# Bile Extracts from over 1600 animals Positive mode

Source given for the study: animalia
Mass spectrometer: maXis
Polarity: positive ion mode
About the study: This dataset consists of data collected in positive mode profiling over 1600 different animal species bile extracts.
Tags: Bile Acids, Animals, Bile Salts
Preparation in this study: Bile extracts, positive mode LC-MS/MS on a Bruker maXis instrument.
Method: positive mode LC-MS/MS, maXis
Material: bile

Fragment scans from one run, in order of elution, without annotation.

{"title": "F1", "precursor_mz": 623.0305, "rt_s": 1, "mzs": [289.9414,291.9340,331.9554,333.9494,351.9594,353.9528,373.9663,393.9698,413.9770,415.9723,455.9883,457.9829,475.9921,477.9891,540.0066,541.0095,558.0178,623.0333], "intensities": [68,47,119,51,90,49,56,232,133,163,176,70,231,396,999,122,328,920]}

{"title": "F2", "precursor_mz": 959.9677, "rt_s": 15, "mzs": [104.1061,105.1060,149.9943,203.0576,205.0679,221.0150,232.8945,236.9890,280.0886,281.0941,295.9692,296.0672,297.0693,298.0660,348.0807,365.1016,381.0815,538.1943], "intensities": [711,45,54,45,58,273,47,115,704,98,47,999,124,127,84,186,92,52]}

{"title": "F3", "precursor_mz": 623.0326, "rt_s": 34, "mzs": [125.9901,289.9390,291.9389,331.9529,351.9591,353.9576,393.9708,413.9794,415.9706,455.9881,457.9833,475.9934,477.9885,478.9889,540.0062,541.0076,558.0161,623.0304], "intensities": [55,71,54,153,91,56,203,134,130,206,59,218,355,53,999,114,329,897]}

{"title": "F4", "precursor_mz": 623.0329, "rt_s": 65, "mzs": [125.9912,269.9359,289.9429,331.9542,351.9607,393.9693,395.9638,413.9784,415.9713,455.9862,457.9825,475.9941,477.9895,478.9783,540.0053,541.0056,558.0191,623.0320], "intensities": [51,50,74,120,79,206,57,132,148,222,64,267,388,58,999,110,302,893]}

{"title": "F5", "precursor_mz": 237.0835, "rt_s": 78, "mzs": [120.0192,120.0415,121.0493,136.0636,158.0791,162.0526,163.0589,175.0282], "intensities": [150,999,219,44,47,101,61,52]}

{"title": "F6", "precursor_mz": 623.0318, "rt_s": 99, "mzs": [289.9422,290.9278,331.9544,351.9608,353.9552,373.9600,393.9708,413.9774,415.9725,455.9881,457.9837,475.9968,477.9880,478.9866,540.0063,541.0133,558.0172,623.0313], "intensities": [80,53,116,86,55,51,211,157,149,210,70,232,402,52,999,105,329,886]}

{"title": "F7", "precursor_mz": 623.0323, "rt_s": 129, "mzs": [287.9457,289.9399,290.9277,291.9389,331.9542,351.9579,393.9683,413.9767,415.9716,455.9873,457.9854,475.9932,477.9890,478.9879,540.0052,541.0104,558.0145,623.0321], "intensities": [52,61,49,55,119,90,219,138,146,227,82,243,382,59,999,92,308,847]}

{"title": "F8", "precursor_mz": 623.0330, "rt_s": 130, "mzs": [287.9454,289.9426,290.9265,331.9541,351.9608,353.9558,373.9544,393.9702,413.9766,415.9752,455.9877,457.9801,475.9966,477.9888,540.0071,541.0103,558.0168,623.0327], "intensities": [61,63,60,137,80,63,46,257,149,120,201,77,200,376,999,131,319,925]}

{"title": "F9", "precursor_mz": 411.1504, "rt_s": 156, "mzs": [137.0059,181.0418,189.0371,190.0463,207.0539,225.0684,233.0736,251.0824,252.0760,277.0959,295.0950,303.1013,321.1198,337.1829,339.2172,365.1491,366.1545,367.1389], "intensities": [81,136,79,84,600,95,424,678,243,761,98,100,701,109,101,999,157,84]}

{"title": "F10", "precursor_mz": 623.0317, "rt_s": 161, "mzs": [269.9400,289.9409,331.9531,351.9558,353.9554,373.9659,393.9708,413.9777,415.9700,455.9880,457.9816,475.9961,477.9910,540.0058,541.0069,558.0185,559.0212,623.0300], "intensities": [57,89,149,76,69,49,207,156,132,211,63,249,395,999,98,358,62,934]}

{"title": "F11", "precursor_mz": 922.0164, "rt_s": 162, "mzs": [129.1372,301.0703,303.0613,378.0796,479.9541,568.9649,616.1996,659.5273,677.9341,677.9812,694.7582,789.9522,790.0050,790.9497,922.0170], "intensities": [15,152,17,13,14,13,14,14,16,30,13,16,34,14,999]}

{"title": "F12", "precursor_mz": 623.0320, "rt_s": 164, "mzs": [287.9494,289.9406,331.9533,351.9603,353.9498,393.9668,395.9648,413.9774,415.9708,455.9880,457.9829,475.9917,477.9878,478.9849,540.0058,541.0150,558.0148,623.0317], "intensities": [42,64,102,85,60,191,49,123,147,170,70,209,376,43,999,102,330,847]}

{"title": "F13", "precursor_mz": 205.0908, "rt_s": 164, "mzs": [100.9903,117.0339,118.9906,137.0114,139.0524,145.0142,148.0566,152.0648,161.0681,163.0268,181.0369,183.0508,183.0792,184.0875,185.0293,185.0513,189.0396,205.0924], "intensities": [235,127,113,201,293,441,145,94,551,656,999,122,449,104,96,95,480,634]}

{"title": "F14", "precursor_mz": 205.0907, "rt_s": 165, "mzs": [100.9919,118.9950,137.0152,139.0491,145.0177,149.0383,152.0656,155.0267,161.0144,161.0641,163.0274,163.0636,164.0009,181.0403,183.0781,185.0348,189.0432,205.0899], "intensities": [210,149,298,314,312,88,110,81,156,999,813,92,83,892,832,109,383,793]}

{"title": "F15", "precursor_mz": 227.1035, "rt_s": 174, "mzs": [95.0443,100.9903,137.0118,139.0530,140.0566,161.0590,162.0531,163.0289,174.9871,181.0386,183.0771,189.0439,205.0894,207.0548,208.0597,209.0508,225.0648,227.1050], "intensities": [53,105,136,101,52,237,111,358,56,498,345,339,410,999,124,88,179,553]}

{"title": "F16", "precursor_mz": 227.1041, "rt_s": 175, "mzs": [100.9913,139.0510,145.0114,161.0613,163.0284,174.0681,179.0243,181.0369,183.0763,189.0381,196.0858,205.0329,205.0895,206.9924,207.0543,208.0544,225.0598,227.1039], "intensities": [65,127,123,403,357,101,53,262,404,224,51,62,549,61,999,75,227,392]}

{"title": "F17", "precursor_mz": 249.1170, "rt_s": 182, "mzs": [137.0089,145.0187,161.0592,163.0298,174.0717,181.0379,183.0762,189.0409,196.0798,205.0934,207.0531,208.0578,225.0657,227.1022,228.1075,233.0689,234.0764,249.1155], "intensities": [55,213,312,325,94,404,249,231,153,409,999,73,192,638,106,494,63,765]}

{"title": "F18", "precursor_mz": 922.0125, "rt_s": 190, "mzs": [153.0992,233.0270,285.1335,301.1424,463.0878,504.2426,565.9659,677.9702,789.9851,790.0413,791.0013,922.0167], "intensities": [14,14,22,18,14,14,16,32,25,15,25,999]}

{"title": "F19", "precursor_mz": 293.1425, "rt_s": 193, "mzs": [137.0078,174.0682,181.0316,189.0370,196.0862,207.0556,218.0804,227.0957,233.0671,249.1121,251.0797,252.0906,261.1531,271.1360,277.0927,278.1001,291.1295,293.1415], "intensities": [74,129,234,95,365,590,99,93,333,120,999,121,83,119,584,95,94,770]}

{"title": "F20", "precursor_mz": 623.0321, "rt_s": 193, "mzs": [269.9350,289.9452,291.9337,331.9534,351.9600,353.9579,373.9669,393.9692,413.9760,415.9728,455.9881,457.9804,475.9919,477.9878,540.0059,541.0099,558.0175,623.0313], "intensities": [53,78,54,120,106,54,58,241,156,180,168,52,232,461,999,135,379,969]}

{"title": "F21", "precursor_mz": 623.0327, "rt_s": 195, "mzs": [289.9423,291.9397,331.9511,351.9565,353.9525,393.9687,413.9729,415.9742,455.9861,457.9822,475.9927,477.9881,478.9879,540.0057,541.0046,558.0151,559.0204,623.0308], "intensities": [74,48,114,72,48,227,132,155,209,65,249,421,62,999,121,333,57,947]}

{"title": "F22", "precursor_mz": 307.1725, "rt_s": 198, "mzs": [112.0432,133.0859,136.0486,136.0743,138.0902,152.0723,164.0693,165.0752,182.0800,183.0856,203.1052,228.0049,230.1048,241.0955,248.8740,251.0678,257.0908,284.0872], "intensities": [63,111,59,314,299,79,999,132,122,61,52,54,54,132,60,62,62,77]}

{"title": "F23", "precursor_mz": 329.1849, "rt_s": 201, "mzs": [103.0311,133.0829,153.0645,163.0321,177.1062,191.1689,192.1068,195.0997,206.9954,214.0775,215.1036,243.1054,251.0422,271.0710,308.9173,327.0818,327.2024,329.1884], "intensities": [200,999,400,212,862,224,227,307,236,203,203,346,382,274,358,680,268,292]}

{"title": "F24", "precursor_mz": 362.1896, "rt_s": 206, "mzs": [105.0249,133.0850,158.0189,168.1165,177.0922,186.1413,241.0625,251.0619,251.0881,255.0694,285.1198,301.0894,338.1970,339.2166,343.1331,345.0988,360.2529,362.1866], "intensities": [492,999,621,649,671,856,578,642,706,557,535,671,542,528,507,635,614,906]}

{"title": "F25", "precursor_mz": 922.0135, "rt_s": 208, "mzs": [104.1016,176.0866,341.1270,412.0185,520.9423,565.9292,565.9880,590.5871,678.0010,787.3676,789.9651,790.0176,790.9868,802.2781,922.0187], "intensities": [14,13,15,13,13,16,18,17,18,14,36,22,19,14,999]}

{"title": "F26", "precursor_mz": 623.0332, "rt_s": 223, "mzs": [204.9766,289.9435,291.9361,331.9533,351.9605,353.9552,393.9714,413.9732,415.9699,455.9858,457.9751,475.9912,477.9888,478.9760,540.0062,541.0101,558.0194,623.0322], "intensities": [46,83,59,101,95,64,211,148,131,226,50,221,440,56,999,142,301,913]}

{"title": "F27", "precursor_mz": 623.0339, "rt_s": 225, "mzs": [125.9911,269.9390,289.9477,331.9548,351.9598,353.9557,393.9717,395.9666,413.9737,415.9709,455.9891,475.9940,477.9886,478.9865,540.0061,541.0090,558.0181,623.0339], "intensities": [57,60,70,134,128,58,238,54,155,150,194,214,399,57,999,117,346,840]}

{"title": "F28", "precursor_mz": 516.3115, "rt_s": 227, "mzs": [126.0214,199.1479,208.0640,209.1348,213.1655,227.1430,227.1791,241.1587,241.1958,314.1404,319.2399,320.2416,337.2506,338.2544,462.2661,463.2686,464.2603,480.2765], "intensities": [119,65,104,68,97,152,80,37,42,39,210,61,539,144,999,279,73,65]}

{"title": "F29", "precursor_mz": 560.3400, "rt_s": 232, "mzs": [117.0840,131.0686,133.0839,135.0963,146.0909,177.1079,195.1295,221.1337,239.1445,245.1371,283.1754,459.3030,460.2852,460.3159,477.3189,478.3113,522.2484,554.2445], "intensities": [107,171,999,87,109,373,107,254,91,95,133,270,101,89,241,173,83,117]}

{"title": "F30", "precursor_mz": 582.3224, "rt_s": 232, "mzs": [133.0831,142.9377,144.0763,177.0610,177.1102,179.0776,188.1049,221.1405,283.1795,458.3246,463.2478,567.2960,579.2544,579.3397,579.8212,580.2114,580.2596,580.3220], "intensities": [549,223,238,151,999,185,278,266,313,320,170,233,165,170,153,177,169,173]}

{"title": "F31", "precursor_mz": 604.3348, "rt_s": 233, "mzs": [133.0849,144.0805,166.0903,177.0767,177.1130,188.1058,199.0991,199.1343,210.1132,221.1321,283.1718,331.1689,391.1693,523.2753,601.2274,601.3206,601.8151,604.3370], "intensities": [326,86,67,71,304,122,61,33,45,74,170,32,38,37,31,67,43,999]}

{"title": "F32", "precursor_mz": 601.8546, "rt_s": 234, "mzs": [131.0712,133.0835,144.0829,166.0892,175.0957,177.1100,178.1130,179.0964,188.1042,221.1378,239.1553,265.1681,283.1774,309.1877,327.1877,353.2231,391.1928,435.2272], "intensities": [134,999,91,93,215,638,91,131,147,257,126,119,376,80,105,90,90,123]}

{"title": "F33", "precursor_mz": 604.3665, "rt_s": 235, "mzs": [102.0646,113.0583,117.0903,124.0801,131.0739,133.0416,133.0850,146.0912,155.0970,175.0923,177.1118,178.1153,184.0777,221.1440,283.1763,327.2032,359.1623,602.3077], "intensities": [125,46,84,88,113,56,999,113,48,52,530,62,53,142,78,44,43,45]}

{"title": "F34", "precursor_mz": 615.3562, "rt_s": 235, "mzs": [117.0915,133.0839,134.0872,144.0806,166.0901,175.0964,177.1107,178.1108,188.1015,221.1358,239.1578,243.1173,283.1704,309.1872,462.2816,463.2683,573.2339,613.3537], "intensities": [99,999,62,66,184,214,856,128,98,208,92,79,277,96,96,73,67,149]}

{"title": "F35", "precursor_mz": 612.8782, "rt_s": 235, "mzs": [131.0707,133.0849,134.0824,135.1018,175.0936,177.1114,178.1188,184.0719,188.0904,199.0965,221.1432,265.1561,283.1719,331.1646,391.1973,462.2728,570.2379,591.2435], "intensities": [90,999,68,57,100,477,113,48,55,81,183,46,175,68,46,86,48,47]}

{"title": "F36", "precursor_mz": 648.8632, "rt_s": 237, "mzs": [133.0469,133.0860,134.0900,144.0742,166.0880,177.0853,177.1107,178.1113,188.0991,210.1178,221.1339,222.1467,283.1846,391.1656,554.2418,556.2303,572.2696,648.8579], "intensities": [84,693,97,252,357,144,298,128,345,122,196,104,169,86,134,85,87,999]}

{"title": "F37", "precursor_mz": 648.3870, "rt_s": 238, "mzs": [102.0697,103.0347,131.0710,133.0852,144.0776,175.0985,177.0410,177.1128,178.1158,184.0592,221.1371,239.1548,243.1468,265.1628,283.1713,421.2290,448.1218,572.2444], "intensities": [86,43,80,999,113,125,44,697,65,56,180,66,44,64,108,60,47,58]}

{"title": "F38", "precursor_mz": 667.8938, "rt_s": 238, "mzs": [117.0917,131.0674,133.0830,144.0774,146.0944,166.0918,175.0922,177.1123,188.1002,221.1393,222.1405,232.1308,254.1382,265.1646,283.1748,309.1882,353.2169,622.0342], "intensities": [110,88,894,153,101,256,191,999,338,428,73,131,84,160,306,86,76,214]}

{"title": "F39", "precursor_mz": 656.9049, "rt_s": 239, "mzs": [111.0788,113.0588,117.0869,133.0839,144.0753,175.0954,177.1084,219.1243,221.1363,239.1462,283.1623,283.1762,327.1863,462.2673,542.2377,543.2590,570.2399,655.3549], "intensities": [88,95,76,999,93,124,719,69,190,107,169,205,76,72,125,71,118,75]}

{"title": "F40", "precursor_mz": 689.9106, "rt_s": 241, "mzs": [115.0769,117.0900,131.0651,133.0842,166.0887,168.1128,175.0955,177.1108,178.1196,188.0999,199.0839,210.1138,221.1376,239.1531,265.1676,283.1791,284.1850,552.2311], "intensities": [52,56,98,999,73,52,109,575,69,63,54,106,168,67,58,225,62,52]}

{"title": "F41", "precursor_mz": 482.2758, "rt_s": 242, "mzs": [117.0886,131.0658,133.0845,144.0774,166.0904,177.1127,178.1146,203.1360,221.1333,283.1753,309.1845,335.2315,337.2397,349.1833,462.2742,463.2467,464.2817,479.2321], "intensities": [92,84,999,96,120,627,94,77,130,287,75,123,74,91,110,89,77,110]}

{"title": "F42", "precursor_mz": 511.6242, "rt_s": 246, "mzs": [126.0223,133.0843,177.1107,208.0627,209.1301,221.1405,223.1482,227.1408,283.1800,315.2138,333.2191,334.2215,335.2341,351.2324,353.2496,460.2583,476.2464,478.2654], "intensities": [184,999,502,147,261,179,111,149,124,172,652,172,162,236,113,132,189,152]}

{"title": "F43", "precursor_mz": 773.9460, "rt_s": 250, "mzs": [337.2520,338.2544,462.2658,463.2698,464.2663,480.2766,481.2796,482.2780,498.2870,499.2901,516.2981,517.3015], "intensities": [155,40,999,294,87,425,129,37,279,86,111,32]}

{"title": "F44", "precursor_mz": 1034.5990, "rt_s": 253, "mzs": [337.2512,338.2546,462.2658,463.2695,464.2671,480.2764,481.2797,482.2781,498.2864,499.2905,500.2873,516.2969,517.3000,1031.5942,1032.5977], "intensities": [125,37,999,325,92,460,152,46,307,97,34,119,38,68,43]}

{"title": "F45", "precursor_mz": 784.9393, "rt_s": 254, "mzs": [337.2518,338.2538,395.2582,413.2676,462.2656,463.2677,464.2690,480.2755,481.2839,498.2874,499.2935,502.2539,516.3004,520.2722,521.2728,538.2803,539.2828,540.2825], "intensities": [167,59,47,77,920,266,71,370,108,222,60,108,72,263,72,999,335,74]}

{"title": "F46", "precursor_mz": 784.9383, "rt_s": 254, "mzs": [337.2513,338.2523,413.2662,462.2657,463.2703,464.2677,480.2759,481.2809,484.2460,498.2852,499.2898,502.2594,516.2964,520.2694,521.2726,538.2805,539.2818,540.2859], "intensities": [161,43,95,999,280,89,340,132,53,219,60,136,80,240,90,884,264,95]}

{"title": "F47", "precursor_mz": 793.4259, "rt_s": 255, "mzs": [337.2524,338.2495,462.2648,463.2718,464.2683,480.2759,481.2828,498.2852,499.2928,500.2177,501.2163,502.2578,516.2910,518.2251,520.2762,538.2784,539.2817,554.2459], "intensities": [203,42,999,267,74,308,92,166,44,125,40,42,46,43,47,289,72,71]}

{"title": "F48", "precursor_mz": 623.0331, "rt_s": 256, "mzs": [287.9460,289.9436,331.9525,351.9594,353.9562,393.9696,395.9672,413.9757,415.9721,455.9872,457.9837,475.9933,477.9888,540.0068,541.0109,558.0175,559.0219,623.0331], "intensities": [49,86,136,89,58,234,47,176,139,213,52,245,412,999,125,339,49,974]}

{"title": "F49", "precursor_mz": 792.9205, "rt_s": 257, "mzs": [319.2443,337.2509,338.2536,462.2669,463.2699,464.2630,480.2800,481.2817,498.2851,500.2153,501.2154,516.2941,518.2261,520.2712,538.2803,539.2844,554.2343,560.2638], "intensities": [52,178,57,999,296,87,347,129,178,139,40,69,66,58,343,78,43,33]}

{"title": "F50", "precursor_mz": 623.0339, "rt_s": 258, "mzs": [287.9490,289.9439,331.9546,351.9622,353.9526,393.9693,395.9661,413.9762,415.9732,455.9874,457.9828,475.9937,477.9889,478.9884,540.0065,541.0089,558.0172,623.0319], "intensities": [49,78,116,87,49,233,49,152,152,197,60,251,411,51,999,123,314,958]}

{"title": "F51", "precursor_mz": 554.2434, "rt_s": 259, "mzs": [104.1072,125.0002,148.0010,184.0349,184.0729,484.2437,500.2149,501.2138,502.2365,518.2267,518.3344,519.2236,520.2158,520.2587,536.2400,537.2341,538.2290,554.2455], "intensities": [12,8,11,8,89,9,31,11,8,51,6,8,7,9,118,32,11,999]}

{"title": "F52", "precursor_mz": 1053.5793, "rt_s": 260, "mzs": [462.2650,463.2659,464.2725,480.2721,481.2768,498.2872,499.2943,516.3010,517.3040,520.2743,538.2800,539.2861,540.2814,1031.6005,1032.5917,1033.5997,1051.5360,1053.5835], "intensities": [275,92,42,250,107,267,103,198,71,73,999,244,89,100,76,42,40,165]}

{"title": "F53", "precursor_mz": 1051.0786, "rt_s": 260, "mzs": [462.2670,463.2691,480.2812,481.2808,498.2875,499.2904,500.2805,516.2999,517.2988,518.2847,520.2727,533.3309,538.2797,539.2868,540.2878,1031.6025,1032.5972,1033.5979], "intensities": [490,144,396,115,444,154,49,270,90,57,89,62,999,253,52,124,115,66]}

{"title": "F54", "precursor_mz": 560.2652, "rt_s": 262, "mzs": [201.1645,257.1903,279.2071,337.2567,500.2150,504.2153,506.2191,506.2497,522.2335,523.2031,524.2361,525.2428,536.2397,554.2451,555.2469,557.2582,558.2228,560.2633], "intensities": [22,27,27,32,22,27,31,34,40,22,78,24,24,81,28,39,40,999]}

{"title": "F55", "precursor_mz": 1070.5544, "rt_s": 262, "mzs": [462.2739,463.2750,480.2809,498.2916,516.2952,538.1876,538.2805,539.2802,540.2730,554.2520,560.2509,1033.5114,1034.5247,1051.5355,1052.5243,1053.5275,1053.5775,1054.5762], "intensities": [188,101,190,203,215,98,999,242,98,199,184,148,191,283,152,230,262,105]}

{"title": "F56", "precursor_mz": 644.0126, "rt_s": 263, "mzs": [125.0730,126.0218,184.0698,319.2377,337.2455,426.1111,462.2790,536.2212,537.2377,554.1140,554.2444,555.1848,555.2457,556.2433,560.2637,572.2760,603.6911,644.0209], "intensities": [48,65,109,73,44,44,76,45,45,47,999,79,346,125,80,92,47,110]}

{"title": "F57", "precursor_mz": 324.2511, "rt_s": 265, "mzs": [136.0770,179.1297,192.1414,220.1666,262.2078,263.2141,264.2305,290.2127,291.2139,292.2255,293.2311,322.2380,324.2507], "intensities": [37,69,84,30,88,33,65,611,116,285,82,999,217]}

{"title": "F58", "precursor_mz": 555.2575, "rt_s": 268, "mzs": [104.1032,124.9976,148.0078,184.0709,185.0710,395.2067,395.2537,457.3330,475.3407,476.3264,484.2522,485.2577,500.1413,500.2274,518.2191,520.2665,536.2419,537.2400], "intensities": [92,77,129,999,143,99,99,109,243,82,129,76,77,82,114,134,312,117]}

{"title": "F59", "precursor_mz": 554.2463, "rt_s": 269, "mzs": [104.1055,124.9998,148.0026,184.0726,185.0737,413.2583,457.3300,475.3343,476.3476,500.2290,518.2180,519.2304,536.1430,536.2177,538.2699,552.3331,554.2438], "intensities": [155,60,61,999,42,34,56,61,50,32,41,33,34,94,42,59,801]}

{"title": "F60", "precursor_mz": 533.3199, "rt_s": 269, "mzs": [105.0707,126.0216,159.1212,185.1315,199.1485,208.0692,209.1313,213.1630,227.1455,229.1574,253.1931,319.2437,337.2526,338.2566,381.2954,462.2664,463.2558,480.2580], "intensities": [84,176,124,97,219,153,123,85,134,90,114,138,516,165,126,999,201,126]}

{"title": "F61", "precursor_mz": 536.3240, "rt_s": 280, "mzs": [129.0913,148.0046,159.1151,184.0717,185.1291,215.1813,239.1761,349.2886,367.2939,368.2949,385.3091,386.3133,403.3184,404.3108,413.2702,462.2720,484.2314,502.2556], "intensities": [82,252,105,495,111,92,78,174,236,99,999,326,295,87,99,114,90,108]}

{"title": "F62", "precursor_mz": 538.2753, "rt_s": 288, "mzs": [125.0008,147.9813,148.0045,184.0726,395.2625,413.2635,443.3099,461.3136,484.2537,486.2461,502.2297,502.2650,503.2173,520.2010,520.2430,521.2178,521.2546,522.2555], "intensities": [143,137,811,860,176,296,160,254,199,170,602,332,157,403,999,234,328,149]}

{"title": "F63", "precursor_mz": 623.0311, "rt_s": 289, "mzs": [287.9470,289.9424,329.9589,331.9496,351.9603,353.9493,393.9710,395.9611,413.9754,415.9712,455.9881,457.9810,475.9924,477.9889,540.0062,541.0042,558.0182,623.0314], "intensities": [52,74,64,122,96,56,228,53,142,182,195,72,235,376,999,136,368,999]}

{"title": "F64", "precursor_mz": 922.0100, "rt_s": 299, "mzs": [145.1080,322.1795,341.9546,371.2151,457.3296,516.3046,554.2350,628.1642,789.9727,922.0184], "intensities": [25,28,28,26,26,24,26,26,30,999]}

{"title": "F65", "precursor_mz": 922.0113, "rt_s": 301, "mzs": [104.1095,213.0742,276.2143,291.0702,367.2202,367.2452,368.2515,463.2681,518.3413,555.2160,555.5104,575.2514,577.2032,577.2681,578.2574,676.1666,789.9984,922.0110], "intensities": [43,31,27,29,75,93,48,28,27,33,30,44,51,114,29,37,39,999]}

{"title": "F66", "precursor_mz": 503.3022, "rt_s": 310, "mzs": [159.1168,161.1300,199.1451,201.1649,213.1645,215.1776,227.1774,241.1970,243.2106,253.1939,255.2104,269.2232,351.3029,352.3059,353.3088,369.3083,449.2712,450.2747], "intensities": [46,53,42,43,130,48,85,54,54,68,83,43,999,259,51,70,186,54]}

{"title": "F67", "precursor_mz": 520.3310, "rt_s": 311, "mzs": [119.0867,157.1048,159.1184,184.0719,199.1451,213.1648,215.1601,253.1938,351.3007,352.2997,369.3118,370.2673,370.3199,387.3223,388.3277,449.2341,449.2728,464.2823], "intensities": [91,125,122,177,94,245,118,242,999,319,879,108,303,367,236,96,255,111]}

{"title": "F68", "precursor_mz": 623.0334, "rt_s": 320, "mzs": [289.9444,331.9548,351.9611,353.9546,391.9693,393.9689,413.9770,415.9711,455.9871,457.9816,475.9920,477.9894,478.9885,540.0062,541.0063,558.0189,559.0093,623.0332], "intensities": [86,158,102,60,47,231,159,165,187,78,234,429,56,999,113,336,56,932]}

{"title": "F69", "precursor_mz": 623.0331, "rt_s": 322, "mzs": [287.9412,289.9454,331.9543,351.9604,353.9536,393.9691,395.9610,413.9792,415.9681,455.9868,457.9829,475.9952,477.9905,478.9814,540.0074,541.0116,558.0188,623.0320], "intensities": [58,100,118,75,59,182,55,188,136,229,64,198,373,60,999,148,302,915]}

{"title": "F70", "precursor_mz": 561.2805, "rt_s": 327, "mzs": [141.0197,142.9006,142.9378,144.9334,160.9501,184.0493,184.0724,201.1610,215.1650,215.1837,335.2100,365.3135,441.2990,441.3355,459.3392,555.2561,559.2575,561.2797], "intensities": [23,38,437,31,21,15,27,18,15,16,14,34,22,56,15,15,26,999]}

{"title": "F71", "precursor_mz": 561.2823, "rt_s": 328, "mzs": [141.0157,142.9382,144.9123,146.9767,149.1340,160.9521,163.1364,184.0728,185.1253,381.2342,383.3320,441.3314,460.3451,463.2866,505.2272,555.2567,559.2554,561.2803], "intensities": [25,435,17,40,20,20,20,21,23,31,17,48,17,19,23,34,25,999]}

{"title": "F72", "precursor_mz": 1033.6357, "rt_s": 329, "mzs": [104.1064,184.0738,383.3307,401.3398,463.2260,463.2870,464.2914,481.2945,482.3020,483.2952,494.3134,500.3065,517.3069,518.3242,519.3257,520.3220], "intensities": [105,267,45,80,55,374,148,406,138,40,43,55,31,999,252,44]}

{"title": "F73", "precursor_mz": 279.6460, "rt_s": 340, "mzs": [98.9791,104.1069,112.9898,124.9986,149.0122,172.9552,181.0263,184.0731,185.0767,190.9611,198.9722,216.9798,224.1031,228.9774,240.1002,241.1067,246.9934,258.0449], "intensities": [54,170,59,370,91,51,226,999,108,105,50,268,64,157,659,67,62,61]}

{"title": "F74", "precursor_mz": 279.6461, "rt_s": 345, "mzs": [95.0842,104.1062,112.9901,125.0007,131.0014,149.0096,167.0228,172.9522,181.0248,184.0724,190.9602,198.9673,216.9802,228.9766,240.0959,244.0229,246.9871,258.0395], "intensities": [47,242,101,107,87,149,122,54,67,999,94,60,305,196,143,69,72,82]}
